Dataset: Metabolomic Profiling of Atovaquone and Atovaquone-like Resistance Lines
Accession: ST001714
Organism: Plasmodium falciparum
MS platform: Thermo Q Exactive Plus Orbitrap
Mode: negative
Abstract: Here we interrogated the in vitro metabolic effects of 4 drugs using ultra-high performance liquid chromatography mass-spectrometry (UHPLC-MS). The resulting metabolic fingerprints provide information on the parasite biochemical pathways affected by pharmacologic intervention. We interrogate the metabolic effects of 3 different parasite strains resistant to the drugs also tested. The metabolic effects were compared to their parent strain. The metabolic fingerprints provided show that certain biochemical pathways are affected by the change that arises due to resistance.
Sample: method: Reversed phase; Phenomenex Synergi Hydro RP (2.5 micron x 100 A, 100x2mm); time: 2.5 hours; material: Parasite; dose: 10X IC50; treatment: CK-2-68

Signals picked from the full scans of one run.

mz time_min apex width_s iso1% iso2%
579.185 15.00 2.4e5 8 61 -
290.948 15.00 2.2e5 6 - -
982.085 15.00 2.0e5 5 22 -
732.121 15.00 1.6e5 7 - -
716.126 15.00 1.5e5 6 - -
688.332 15.00 9.4e4 10 - -
362.920 15.01 5.9e5 10 6 -
299.141 15.01 4.7e5 10 - -
184.986 15.01 2.8e5 18 - -
483.224 15.01 2.4e5 6 29 -
818.853 15.01 2.2e5 6 - -
335.116 15.01 1.1e5 5 - -
427.197 15.01 1.1e5 6 - -
265.028 15.02 1.2e5 8 - -
264.902 15.02 9.7e4 7 - -
387.130 15.03 7.0e5 13 19 -
547.733 15.03 3.3e5 7 42 -
191.020 15.03 1.6e5 30 - -
264.990 15.03 1.3e5 5 - -
602.266 15.03 1.3e5 12 - -
264.876 15.03 1.0e5 9 - -
603.262 15.04 4.2e5 12 35 11
363.143 15.04 3.5e5 13 18 -
176.936 15.04 3.3e5 4 - -
264.983 15.04 2.9e5 6 - -
202.072 15.04 1.5e5 16 - -
655.298 15.04 1.5e5 9 44 -
616.005 15.04 1.5e5 8 - -
264.997 15.05 3.9e5 6 - -
179.472 15.05 3.0e5 10 - -
213.964 15.05 1.9e5 6 - -
181.014 15.05 1.5e5 6 - -
213.077 15.05 1.4e5 9 - -
638.031 15.05 1.2e5 6 - -
542.297 15.06 7.4e5 7 31 6
175.061 15.06 4.6e5 6 - -
264.898 15.06 1.8e5 4 - -
654.905 15.06 1.7e5 5 - -
260.151 15.06 1.6e5 11 - -
357.226 15.06 1.0e5 5 - -
303.192 15.07 3.5e5 11 - -
153.103 15.07 2.4e5 9 - -
325.126 15.07 1.4e5 13 - -
397.060 15.07 1.3e5 6 - -
130.944 15.08 5.7e5 22 - -
390.048 15.08 3.0e5 5 25 -
364.877 15.08 1.7e5 11 - -
288.975 15.08 1.2e5 6 - -
362.147 15.08 1.0e5 11 - -
539.119 15.08 1.0e5 3 54 -
371.538 15.09 5.5e5 6 6 -
409.559 15.09 3.1e5 5 26 -
787.943 15.09 2.5e5 4 - -
504.944 15.09 2.5e5 5 - -
286.166 15.09 1.9e5 29 16 -
520.609 15.09 1.5e5 3 - -
558.630 15.09 1.1e5 3 49 -
129.092 15.10 3.9e5 8 - -
344.136 15.10 3.6e5 12 - -
157.051 15.10 3.0e5 15 - -
264.994 15.10 1.8e5 5 - -
164.035 15.10 1.8e5 7 - -
543.965 15.10 1.4e5 5 - -
372.040 15.10 1.2e5 6 30 -
402.995 15.11 7.1e5 7 11 -
469.208 15.11 3.8e5 6 25 14
826.113 15.11 1.4e5 6 - -
418.955 15.11 1.3e5 9 - -
793.930 15.11 1.1e5 5 - -
401.562 15.12 4.3e5 7 28 -
442.017 15.12 4.2e5 8 13 -
784.151 15.12 2.1e5 6 29 -
508.976 15.12 1.9e5 8 - -
199.061 15.12 1.6e5 8 - -
957.163 15.12 9.4e4 6 - -
279.148 15.12 9.4e4 12 - -
550.632 15.13 2.3e5 5 47 -
238.892 15.13 2.0e5 2 - -
240.977 15.13 1.7e5 6 - -
260.488 15.13 9.4e4 6 - -
989.957 15.14 2.5e5 6 21 -
199.969 15.14 1.9e5 5 - -
252.992 15.14 9.8e4 8 - -
264.909 15.15 1.5e5 3 - -
324.919 15.15 1.2e5 8 - -
200.093 15.16 1.9e5 11 - -
892.466 15.16 1.8e5 5 21 -
239.059 15.16 1.0e5 8 - -
158.923 15.18 3.9e5 6 - -
238.892 15.18 3.2e5 5 - -
272.161 15.18 1.6e5 6 - -
524.961 15.18 4.3e5 9 11 -
427.026 15.18 3.2e5 10 - -
238.072 15.18 1.6e5 7 - -
778.461 15.19 1.5e5 8 - -
138.092 15.19 1.2e5 16 - -
357.276 15.19 1.2e5 30 - -
184.098 15.20 4.2e5 11 - -
525.462 15.20 9.8e4 10 - -
603.956 15.21 4.3e5 13 - -
506.128 15.21 9.7e4 4 - -
282.148 15.22 2.0e5 10 15 -
506.101 15.22 1.5e5 5 - -
450.152 15.22 9.8e4 8 - -
195.150 15.23 2.7e5 10 11 -
532.443 15.23 2.2e5 11 - -
287.198 15.23 1.4e5 26 - -
590.927 15.25 1.3e5 16 - -
174.113 15.26 7.2e5 20 9 -
158.923 15.26 2.4e5 6 - -
245.159 15.27 2.5e5 8 - -
618.922 15.27 1.2e5 15 - -
291.156 15.27 9.2e4 9 - -
252.091 15.28 1.9e5 6 - -
528.237 15.28 1.5e5 7 57 -
241.085 15.28 9.8e4 6 - -
199.098 15.29 4.3e5 11 13 -
376.125 15.29 9.9e4 6 - -
349.106 15.30 2.3e5 7 18 35
415.354 15.30 1.6e5 17 - -
313.130 15.32 3.6e5 8 - -
203.093 15.32 1.6e5 16 - -
153.016 15.32 1.6e5 8 - -
411.396 15.32 1.6e5 19 27 -
152.019 15.32 1.3e5 8 - -
181.087 15.32 1.2e5 14 - -
149.061 15.32 1.1e5 14 - -
373.151 15.33 4.4e5 7 18 -
187.061 15.33 4.0e5 7 9 -
254.067 15.34 5.9e5 7 12 -
289.166 15.34 2.3e5 22 - -
198.114 15.35 7.0e5 10 10 -
113.097 15.35 2.0e5 10 - -
617.585 15.35 1.2e5 8 - -
266.213 15.36 1.8e5 9 18 -
205.105 15.36 1.8e5 8 - -
200.129 15.37 5.2e5 13 - -
265.127 15.38 1.1e5 12 - -
151.020 15.38 1.0e5 12 - -
163.039 15.39 1.5e5 5 - -
161.043 15.39 9.5e4 9 - -
191.073 15.40 2.6e5 9 - -
228.124 15.40 2.0e5 14 - -
212.166 15.40 1.8e5 12 - -
314.234 15.40 1.3e5 11 - -
288.218 15.40 1.2e5 11 - -
205.050 15.40 1.0e5 8 - -
195.027 15.41 1.3e5 8 - -
211.098 15.41 1.2e5 10 - -
511.975 15.41 1.2e5 14 - -
194.030 15.41 1.1e5 9 - -
301.213 15.41 1.0e5 11 - -
201.113 15.41 9.7e4 11 - -
191.092 15.41 9.5e4 12 - -
288.246 15.42 1.6e5 4 - -
215.056 15.42 1.0e5 7 - -
392.264 15.43 3.3e5 9 14 -
348.257 15.43 2.4e5 8 - -
222.150 15.43 2.1e5 15 - -
391.267 15.43 1.7e5 9 - -
259.166 15.43 1.6e5 10 - -
125.097 15.43 1.5e5 13 - -
723.194 15.43 1.5e5 15 - -
284.151 15.43 9.6e4 9 - -
298.239 15.44 2.1e5 9 20 -
549.952 15.45 1.6e5 15 - -
158.119 15.46 4.2e5 15 - -
230.176 15.46 4.1e5 10 13 -
270.208 15.46 3.9e5 8 15 -
224.129 15.46 3.9e5 9 13 -
296.187 15.46 3.0e5 7 21 -
240.124 15.46 1.7e5 16 - -
214.109 15.46 1.6e5 11 - -
256.156 15.46 1.6e5 12 - -
182.010 15.46 1.5e5 5 - -
154.087 15.46 1.4e5 9 - -
289.093 15.46 1.4e5 7 - -
117.056 15.46 1.2e5 10 - -
252.091 15.46 1.1e5 7 - -
199.061 15.46 1.1e5 6 - -
289.213 15.46 9.7e4 10 - -
246.171 15.47 5.0e5 8 - -
290.197 15.47 3.6e5 14 15 -
228.197 15.47 3.3e5 7 17 -
227.093 15.47 3.3e5 5 12 -
276.199 15.47 2.7e5 8 13 -
276.182 15.47 1.5e5 10 - -
179.035 15.48 3.8e5 4 - -
316.213 15.48 1.7e5 14 17 -
299.234 15.48 1.2e5 11 - -
271.167 15.49 1.8e5 5 - -
173.129 15.49 1.5e5 8 - -
231.124 15.49 1.4e5 6 - -
183.103 15.49 9.7e4 7 - -
300.254 15.50 6.4e5 12 19 -
260.187 15.50 4.4e5 5 14 -
401.339 15.50 2.9e5 22 21 -
146.090 15.50 2.8e5 15 - -
113.061 15.50 2.7e5 4 - -
254.140 15.50 2.2e5 5 15 -
